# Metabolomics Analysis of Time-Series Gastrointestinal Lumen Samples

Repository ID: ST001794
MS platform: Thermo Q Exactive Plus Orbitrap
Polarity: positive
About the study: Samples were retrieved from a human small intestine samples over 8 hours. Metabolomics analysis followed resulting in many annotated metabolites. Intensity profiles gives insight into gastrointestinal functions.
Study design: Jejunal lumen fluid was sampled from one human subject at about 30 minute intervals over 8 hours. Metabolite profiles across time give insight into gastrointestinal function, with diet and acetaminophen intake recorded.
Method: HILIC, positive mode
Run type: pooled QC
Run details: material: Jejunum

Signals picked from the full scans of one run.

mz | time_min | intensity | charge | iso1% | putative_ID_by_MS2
176.104 | 8.94 | 3.3e6 | 1 | 6 | Citrulline, C6H13N3O3 [M+H]+
177.088 | 8.94 | 3.1e6 | 1 | 7 |
163.061 | 8.98 | 2.8e6 | - | - |
365.106 | 8.99 | 2.7e7 | 1 | 13 |
204.099 | 8.99 | 3.2e6 | 1 | 6 |
360.151 | 9.00 | 2.4e7 | - | - |
229.130 | 9.00 | 5.2e6 | 1 | 10 | C9H17N4O3+
388.182 | 9.02 | 3.3e7 | 1 | 16 |
707.224 | 9.02 | 8.3e6 | - | - |
343.125 | 9.06 | 1.8e7 | 1 | 13 |
361.155 | 9.06 | 3.1e6 | 1 | 23 |
325.114 | 9.07 | 1.2e7 | 1 | 15 |
85.029 | 9.07 | 1.1e7 | 1 | 4 |
97.029 | 9.07 | 8.9e6 | 1 | 6 | C5H5O2+
163.061 | 9.07 | 7.6e6 | 1 | 7 |
145.050 | 9.07 | 5.1e6 | 1 | 7 |
127.039 | 9.07 | 3.6e6 | 1 | 9 |
288.204 | 9.08 | 4.9e6 | 1 | 12 |
113.108 | 9.09 | 3.6e6 | - | - | C6H13N2+
203.151 | 9.09 | 3.7e6 | 1 | 8 |
113.108 | 9.13 | 3.5e6 | - | - | C6H13N2+
88.076 | 9.13 | 2.5e6 | - | - |
74.097 | 9.21 | 2.6e7 | - | - |
113.108 | 9.21 | 3.3e6 | - | - | C6H13N2+
204.099 | 9.23 | 4.9e6 | 1 | 8 |
179.129 | 9.27 | 4.9e6 | 2 | 20 |
357.251 | 9.27 | 3.4e6 | 1 | 18 |
246.182 | 9.31 | 3.5e6 | 1 | 13 | C11H24N3O3+
74.097 | 9.33 | 2.6e7 | - | - |
527.160 | 9.33 | 1.5e7 | 1 | 20 |
253.130 | 9.34 | 6.2e6 | 1 | 11 |
189.160 | 9.36 | 1.2e7 | 1 | 9 | C9H21N2O2+
74.097 | 9.38 | 2.5e7 | - | - |
225.124 | 9.38 | 4.0e6 | 1 | 11 | C11H17N2O3+
72.081 | 9.40 | 4.9e6 | 1 | 5 |
89.108 | 9.40 | 2.7e6 | 1 | 5 |
439.143 | 9.40 | 1.1e7 | 1 | 17 |
527.160 | 9.44 | 7.6e6 | 1 | 19 |
522.204 | 9.44 | 4.7e6 | 1 | 21 |
275.136 | 9.45 | 2.5e7 | 1 | 10 |
234.109 | 9.45 | 3.9e6 | 1 | 9 | C8H16N3O5+
74.097 | 9.46 | 2.4e7 | - | - |
118.087 | 9.46 | 2.6e6 | - | - |
227.115 | 9.47 | 6.5e6 | 1 | 9 |
276.120 | 9.49 | 2.6e6 | 1 | 12 |
118.087 | 9.52 | 2.8e6 | - | - |
343.210 | 9.53 | 3.3e6 | 1 | 13 |
118.087 | 9.55 | 2.5e6 | - | - |
156.077 | 9.56 | 2.1e7 | 1 | 6 | C6H9N3O2 [M+H]+
161.109 | 9.56 | 1.4e7 | 1 | 7 |
527.160 | 9.56 | 5.0e6 | 1 | 20 |
272.173 | 9.56 | 4.4e6 | - | - | C11H22N5O3+
88.076 | 9.56 | 2.7e6 | - | - |
522.204 | 9.57 | 3.0e6 | 1 | 23 |
182.163 | 9.59 | 2.4e7 | 1 | 7 |
181.157 | 9.59 | 3.1e6 | - | - |
175.119 | 9.60 | 1.4e8 | 1 | 7 |
349.232 | 9.60 | 4.5e6 | 1 | 11 | C12H29N8O4+
74.097 | 9.62 | 2.5e7 | - | - |
272.173 | 9.64 | 5.9e6 | 1 | 11 | C11H22N5O3+
113.108 | 9.65 | 3.1e6 | - | - | C6H13N2+
147.113 | 9.67 | 1.1e8 | 1 | 7 |
130.087 | 9.67 | 3.3e7 | 1 | 6 |
155.163 | 9.67 | 2.3e7 | 1 | 6 |
156.077 | 9.67 | 1.4e7 | - | - | C6H10N3O2+
84.081 | 9.67 | 1.2e7 | 1 | 5 |
138.137 | 9.67 | 5.0e6 | 1 | 5 |
244.166 | 9.67 | 3.0e6 | - | - | C11H22N3O3+
88.076 | 9.67 | 2.7e6 | - | - |
213.099 | 9.67 | 2.7e6 | - | - |
72.081 | 9.68 | 2.6e6 | - | - |
74.097 | 9.69 | 2.3e7 | - | - |
227.115 | 9.70 | 3.8e6 | 1 | 13 |
135.110 | 9.72 | 9.9e6 | 1 | 6 |
118.084 | 9.72 | 7.7e6 | 1 | 5 |
246.157 | 9.73 | 6.8e6 | 1 | 9 | C9H20N5O3+
331.199 | 9.76 | 2.9e6 | 1 | 14 |
527.160 | 9.77 | 4.2e6 | 1 | 21 |
276.168 | 9.80 | 3.2e6 | 1 | 11 | C10H22N5O4+
118.087 | 9.80 | 3.0e6 | - | - |
74.097 | 9.80 | 2.6e7 | 1 | 5 |
689.213 | 9.80 | 3.7e6 | 1 | 29 |
248.161 | 9.81 | 3.4e6 | 1 | 10 | C10H22N3O4+
74.097 | 9.84 | 2.5e7 | - | - |
88.076 | 9.86 | 2.5e6 | - | - |
689.213 | 9.88 | 4.0e6 | 1 | 28 |
74.097 | 9.88 | 2.4e7 | 1 | 4 |
74.097 | 9.91 | 2.4e7 | 1 | 4 |
88.076 | 9.91 | 2.5e6 | - | - |
118.087 | 9.93 | 2.6e6 | - | - |
74.097 | 9.96 | 2.4e7 | - | - |
88.076 | 9.99 | 2.6e6 | - | - |
74.097 | 10.01 | 2.5e7 | - | - |
113.108 | 10.02 | 3.2e6 | - | - | C6H13N2+
141.001 | 10.03 | 2.7e6 | - | - |
74.097 | 10.06 | 2.4e7 | - | - |
118.087 | 10.07 | 2.8e6 | - | - |
90.092 | 10.07 | 2.7e6 | - | - |
74.097 | 10.08 | 2.4e7 | - | - |
309.167 | 10.08 | 1.4e7 | 1 | 13 | fructosyl-lysine, C12H24N2O7 [M+H]+
151.036 | 10.11 | 9.4e6 | 1 | 4 |
110.009 | 10.12 | 8.5e6 | 1 | 3 |
128.020 | 10.12 | 6.9e6 | 1 | 4 |
113.108 | 10.13 | 3.1e6 | - | - | C6H13N2+
88.076 | 10.17 | 2.6e6 | - | - |
72.081 | 10.19 | 4.3e6 | - | - |
74.097 | 10.20 | 2.6e7 | - | - |
113.108 | 10.21 | 3.0e6 | - | - | C6H13N2+
74.097 | 10.24 | 2.4e7 | - | - |
113.108 | 10.25 | 3.0e6 | - | - | C6H13N2+
74.097 | 10.32 | 2.3e7 | - | - |
72.081 | 10.33 | 4.8e6 | 1 | 5 |
88.076 | 10.34 | 2.6e6 | - | - |
113.108 | 10.34 | 3.1e6 | - | - | C6H13N2+
118.087 | 10.34 | 2.7e6 | - | - |
74.097 | 10.44 | 2.6e7 | - | - |
125.987 | 10.45 | 8.1e6 | - | - |
113.108 | 10.45 | 3.0e6 | - | - | C6H13N2+
84.960 | 10.46 | 9.2e6 | 1 | 1 |
167.013 | 10.46 | 3.3e6 | 1 | 7 |
88.076 | 10.47 | 2.6e6 | - | - |
74.097 | 10.49 | 2.4e7 | - | - |
72.081 | 10.51 | 5.2e6 | - | - |
74.097 | 10.54 | 2.2e7 | - | - |
84.960 | 10.56 | 7.2e6 | - | - |
113.108 | 10.57 | 3.0e6 | - | - | C6H13N2+
74.097 | 10.61 | 2.1e7 | - | - |
125.987 | 10.62 | 4.9e6 | - | - |
88.076 | 10.62 | 2.7e6 | - | - |
74.097 | 10.65 | 2.2e7 | 1 | 5 |
72.081 | 10.67 | 5.3e6 | - | - |
88.076 | 10.67 | 2.5e6 | - | - |
74.097 | 10.69 | 2.1e7 | 1 | 5 |
72.081 | 10.72 | 5.4e6 | - | - |
74.097 | 10.75 | 2.1e7 | - | - |
113.108 | 10.79 | 2.8e6 | - | - | C6H13N2+
72.081 | 10.82 | 5.5e6 | - | - |
88.076 | 10.83 | 2.7e6 | - | - |
74.097 | 10.85 | 2.2e7 | - | - |
125.987 | 10.87 | 2.8e6 | - | - |
74.097 | 10.87 | 2.3e7 | - | - |
88.076 | 10.88 | 2.6e6 | - | - |
72.081 | 10.90 | 5.7e6 | - | - |
113.108 | 10.90 | 2.9e6 | - | - | C6H13N2+
74.097 | 10.91 | 2.0e7 | - | - |
72.081 | 10.91 | 5.8e6 | - | - |
84.960 | 10.91 | 3.2e6 | - | - |
88.076 | 10.92 | 2.7e6 | - | - |
84.960 | 10.93 | 3.0e6 | - | - |
74.097 | 10.95 | 2.1e7 | 1 | 6 |
113.108 | 10.97 | 2.9e6 | - | - | C6H13N2+
88.076 | 11.00 | 2.6e6 | - | - |
74.097 | 11.01 | 2.0e7 | - | - |
72.081 | 11.05 | 6.0e6 | - | - |
84.960 | 11.06 | 2.5e6 | - | - |
88.076 | 11.07 | 2.6e6 | - | - |
74.097 | 11.09 | 2.2e7 | - | - |
118.087 | 11.09 | 2.5e6 | - | - |
88.076 | 11.15 | 2.7e6 | - | - |
141.001 | 11.15 | 3.0e6 | - | - |
113.108 | 11.16 | 2.9e6 | - | - | C6H13N2+
74.097 | 11.18 | 2.1e7 | - | - |
113.108 | 11.19 | 2.7e6 | - | - | C6H13N2+
113.108 | 11.23 | 2.9e6 | - | - | C6H13N2+
74.097 | 11.27 | 2.2e7 | - | - |
118.087 | 11.27 | 2.5e6 | - | - |
113.108 | 11.28 | 2.6e6 | - | - | C6H13N2+
74.097 | 11.30 | 2.1e7 | - | - |
88.076 | 11.30 | 2.6e6 | - | - |
72.081 | 11.31 | 6.1e6 | - | - |
72.081 | 11.33 | 6.2e6 | - | - |
113.108 | 11.33 | 2.7e6 | - | - | C6H13N2+
74.097 | 11.34 | 2.1e7 | - | - |
88.076 | 11.35 | 2.7e6 | - | - |
72.081 | 11.36 | 6.3e6 | - | - |
88.076 | 11.37 | 2.7e6 | - | - |
118.087 | 11.39 | 2.6e6 | - | - |
74.097 | 11.40 | 2.1e7 | 1 | 5 |
90.092 | 11.41 | 5.0e6 | - | - |
74.097 | 11.43 | 2.2e7 | - | - |
88.076 | 11.45 | 2.6e6 | - | - |
74.097 | 11.48 | 2.3e7 | 1 | 0 |
74.097 | 11.51 | 2.1e7 | - | - |
72.081 | 11.52 | 6.5e6 | - | - |
118.087 | 11.57 | 2.6e6 | - | - |
113.108 | 11.57 | 2.8e6 | - | - | C6H13N2+
88.076 | 11.57 | 2.6e6 | 1 | 7 |
72.081 | 11.59 | 6.6e6 | - | - |
74.097 | 11.61 | 2.3e7 | - | - |
74.097 | 11.64 | 2.1e7 | 1 | 0 |
72.081 | 11.66 | 6.7e6 | - | - |
74.097 | 11.67 | 2.2e7 | - | - |
88.076 | 11.67 | 2.6e6 | - | - |
74.097 | 11.69 | 2.2e7 | - | - |
74.097 | 11.72 | 2.4e7 | - | - |
88.076 | 11.73 | 2.6e6 | - | - |
72.081 | 11.76 | 7.1e6 | 1 | 5 |
113.108 | 11.78 | 2.9e6 | - | - | C6H13N2+
88.076 | 11.78 | 2.6e6 | - | - |
74.097 | 11.80 | 2.2e7 | 1 | 0 |
72.081 | 11.80 | 6.7e6 | - | - |
74.097 | 11.85 | 2.4e7 | - | - |
113.108 | 11.85 | 3.0e6 | - | - | C6H13N2+
88.076 | 11.85 | 2.5e6 | - | - |
113.108 | 11.92 | 3.1e6 | - | - | C6H13N2+
88.076 | 11.94 | 2.7e6 | - | - |
74.097 | 11.95 | 2.4e7 | - | - |
72.081 | 11.98 | 6.9e6 | - | - |
74.097 | 12.00 | 2.5e7 | 1 | 5 |
88.076 | 12.00 | 2.8e6 | - | - |
113.108 | 12.02 | 3.2e6 | - | - | C6H13N2+
113.108 | 12.05 | 3.1e6 | - | - | C6H13N2+
72.081 | 12.05 | 6.9e6 | - | - |
74.097 | 12.08 | 2.4e7 | - | - |
74.097 | 12.11 | 2.3e7 | - | - |
113.108 | 12.12 | 2.9e6 | - | - | C6H13N2+
88.076 | 12.12 | 2.6e6 | - | - |
72.081 | 12.14 | 6.9e6 | - | - |
88.076 | 12.15 | 2.7e6 | - | - |
113.108 | 12.16 | 3.0e6 | - | - | C6H13N2+
74.097 | 12.19 | 2.5e7 | - | - |
72.081 | 12.21 | 7.0e6 | - | - |
113.108 | 12.21 | 3.1e6 | - | - | C6H13N2+
88.076 | 12.21 | 2.6e6 | - | - |
74.097 | 12.24 | 2.5e7 | - | - |
74.097 | 12.28 | 2.5e7 | - | - |
88.076 | 12.28 | 2.7e6 | - | - |
113.108 | 12.34 | 3.3e6 | - | - | C6H13N2+
74.097 | 12.34 | 2.3e7 | - | - |
72.081 | 12.35 | 6.5e6 | - | - |
113.108 | 12.41 | 3.1e6 | - | - | C6H13N2+
74.097 | 12.42 | 2.4e7 | - | - |
88.076 | 12.42 | 2.7e6 | - | - |
113.108 | 12.48 | 3.1e6 | - | - | C6H13N2+
88.076 | 12.48 | 2.7e6 | - | - |
74.097 | 12.49 | 2.4e7 | 1 | 5 |
72.081 | 12.56 | 5.9e6 | - | - |
113.108 | 12.56 | 3.2e6 | - | - | C6H13N2+
88.076 | 12.60 | 2.7e6 | - | - |
113.108 | 12.64 | 3.0e6 | - | - | C6H13N2+
74.097 | 12.69 | 2.3e7 | - | - |
88.076 | 12.69 | 2.7e6 | - | - |
72.081 | 12.69 | 5.5e6 | - | - |
74.097 | 12.71 | 2.7e7 | - | - |
74.097 | 12.73 | 2.4e7 | - | - |
88.076 | 12.74 | 2.7e6 | - | - |
72.081 | 12.76 | 5.2e6 | - | - |
74.097 | 12.79 | 2.5e7 | - | - |
113.108 | 12.79 | 2.9e6 | - | - | C6H13N2+
74.097 | 12.83 | 2.7e7 | 1 | 5 |
88.076 | 12.83 | 2.8e6 | - | - |
88.076 | 12.89 | 2.8e6 | - | - |
74.097 | 12.90 | 2.3e7 | - | - |
74.097 | 12.93 | 2.4e7 | - | - |
88.076 | 12.96 | 2.8e6 | - | - |
113.108 | 13.00 | 2.7e6 | - | - | C6H13N2+
74.097 | 13.03 | 2.1e7 | 1 | 4 |
88.076 | 13.04 | 2.7e6 | - | - |
72.081 | 13.04 | 3.8e6 | - | - |
88.076 | 13.05 | 2.7e6 | - | - |
74.097 | 13.06 | 2.2e7 | - | - |
74.097 | 13.10 | 1.9e7 | - | - |
74.097 | 13.12 | 2.1e7 | - | - |
88.076 | 13.14 | 2.7e6 | - | - |
74.097 | 13.15 | 2.0e7 | - | - |
74.097 | 13.16 | 1.8e7 | 1 | 5 |
74.097 | 13.21 | 2.0e7 | - | - |
74.097 | 13.24 | 1.7e7 | - | - |
72.081 | 13.24 | 2.9e6 | - | - |
74.097 | 13.26 | 1.8e7 | - | - |
74.097 | 13.30 | 1.9e7 | 1 | 5 |
88.076 | 13.30 | 2.7e6 | - | - |
88.076 | 13.34 | 2.8e6 | - | - |
118.065 | 13.45 | 2.7e6 | - | - |
88.076 | 13.46 | 2.6e6 | - | - |
74.097 | 13.47 | 1.6e7 | - | - |
74.097 | 13.48 | 1.5e7 | - | - |
88.076 | 13.48 | 2.6e6 | - | - |
74.097 | 13.51 | 1.5e7 | 1 | 5 |
88.076 | 13.54 | 2.5e6 | - | - |
74.097 | 13.57 | 1.6e7 | - | - |
74.097 | 13.64 | 1.2e7 | - | - |
74.097 | 13.72 | 1.3e7 | - | - |
88.076 | 13.73 | 2.8e6 | - | - |
100.076 | 13.76 | 7.8e6 | - | - |
74.097 | 13.84 | 1.2e7 | - | - |
74.097 | 13.89 | 1.0e7 | - | - |
74.097 | 13.92 | 1.1e7 | - | - |
74.097 | 13.94 | 1.0e7 | - | - |
74.097 | 13.96 | 1.1e7 | - | - |
74.097 | 13.99 | 1.0e7 | 1 | 5 |
74.097 | 14.05 | 9.7e6 | - | - |
88.076 | 14.05 | 2.6e6 | - | - |
74.097 | 14.08 | 8.9e6 | 1 | 5 |
88.076 | 14.08 | 2.7e6 | - | - |
141.001 | 14.11 | 2.7e6 | - | - |
74.097 | 14.13 | 9.4e6 | - | - |
88.076 | 14.13 | 2.8e6 | - | - |
141.001 | 14.14 | 2.9e6 | - | - |
74.097 | 14.15 | 8.5e6 | - | - |
100.076 | 14.17 | 8.4e6 | - | - |
100.076 | 14.19 | 8.2e6 | 1 | 7 |
74.097 | 14.21 | 9.3e6 | 1 | 5 |
141.001 | 14.24 | 2.9e6 | - | - |
74.097 | 14.29 | 8.2e6 | - | - |
88.076 | 14.30 | 3.2e6 | - | - |
74.097 | 14.30 | 9.4e6 | 1 | 6 |
88.076 | 14.30 | 2.8e6 | - | - |
118.065 | 14.33 | 3.2e6 | - | - |
100.076 | 14.44 | 8.4e6 | 1 | 6 |
74.097 | 14.44 | 1.0e7 | 1 | 4 |
74.097 | 14.46 | 8.9e6 | - | - |
88.076 | 14.46 | 3.2e6 | - | - |
74.097 | 14.47 | 9.2e6 | - | - |
74.097 | 14.52 | 9.2e6 | - | - |
118.066 | 14.54 | 2.8e6 | - | - |
88.076 | 14.57 | 3.2e6 | - | - |
74.097 | 14.60 | 8.7e6 | - | - |
100.076 | 14.61 | 9.4e6 | 1 | 6 |
74.097 | 14.61 | 8.6e6 | - | - |
74.097 | 14.64 | 8.7e6 | - | - |
88.076 | 14.68 | 3.2e6 | - | - |
74.097 | 14.69 | 8.8e6 | 1 | 4 |
141.001 | 14.72 | 2.7e6 | - | - |
100.076 | 14.73 | 8.7e6 | - | - |
88.076 | 14.74 | 2.9e6 | - | - |
74.097 | 14.76 | 7.8e6 | - | - |
74.097 | 14.77 | 8.5e6 | - | - |
74.097 | 14.78 | 8.0e6 | 1 | 5 |
74.097 | 14.80 | 7.6e6 | - | - |
74.097 | 14.83 | 8.0e6 | - | - |
74.097 | 14.87 | 8.1e6 | 1 | 5 |
74.097 | 14.92 | 7.1e6 | - | - |
74.097 | 14.94 | 7.4e6 | - | - |
74.097 | 14.95 | 7.2e6 | - | - |
88.076 | 14.96 | 3.1e6 | - | - |
100.076 | 14.96 | 8.9e6 | - | - |
